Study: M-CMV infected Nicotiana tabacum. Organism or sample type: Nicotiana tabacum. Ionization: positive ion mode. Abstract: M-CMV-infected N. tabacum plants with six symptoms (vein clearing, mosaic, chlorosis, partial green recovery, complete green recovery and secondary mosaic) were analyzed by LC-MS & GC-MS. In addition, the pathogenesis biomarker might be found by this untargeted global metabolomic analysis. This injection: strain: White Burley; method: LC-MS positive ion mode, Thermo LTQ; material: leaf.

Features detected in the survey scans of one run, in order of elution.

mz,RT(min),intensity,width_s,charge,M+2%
530.5,4.48,1.2e4,3,-,-
976.6,4.48,8.3e3,2,-,-
157.1,4.49,1.7e4,60,-,-
328.3,4.49,1.4e4,3,-,-
249.2,4.49,9.0e3,7,-,-
263.2,4.49,8.1e3,7,-,-
637.4,4.50,2.5e4,2,-,-
598.2,4.50,2.2e4,2,1,-
638.6,4.50,1.8e4,3,1,26
465.4,4.50,1.3e4,2,-,-
578.8,4.50,1.2e4,3,-,-
361.3,4.50,9.3e3,5,-,-
487.5,4.50,8.9e3,2,-,-
350.4,4.50,8.0e3,4,-,-
314.3,4.50,1.1e4,4,-,-
463.1,4.50,8.4e3,6,-,-
594.3,4.50,8.0e3,4,1,-
593.3,4.50,7.5e3,7,-,-
305.2,4.51,3.7e4,3,1,-
363.4,4.51,2.6e4,2,1,-
291.2,4.51,2.2e4,2,-,-
295.2,4.51,1.9e4,2,-,-
313.3,4.51,1.3e4,3,-,-
546.5,4.51,1.3e4,3,-,-
92.0,4.51,1.1e4,5,-,-
547.6,4.51,1.1e4,5,-,-
325.3,4.52,3.4e4,2,-,-
413.4,4.52,1.6e4,10,-,-
123.0,4.52,1.2e4,26,-,-
352.3,4.52,1.1e4,5,-,-
414.4,4.52,8.4e3,7,-,-
393.4,4.53,1.1e4,3,-,-
408.3,4.53,8.9e3,5,-,-
399.4,4.53,4.4e4,2,-,-
523.3,4.53,3.6e4,2,-,-
524.3,4.53,2.5e4,2,1,-
521.3,4.53,1.3e4,2,-,-
545.6,4.53,1.2e4,2,-,-
727.5,4.53,1.2e4,2,-,-
377.2,4.53,1.1e4,2,-,-
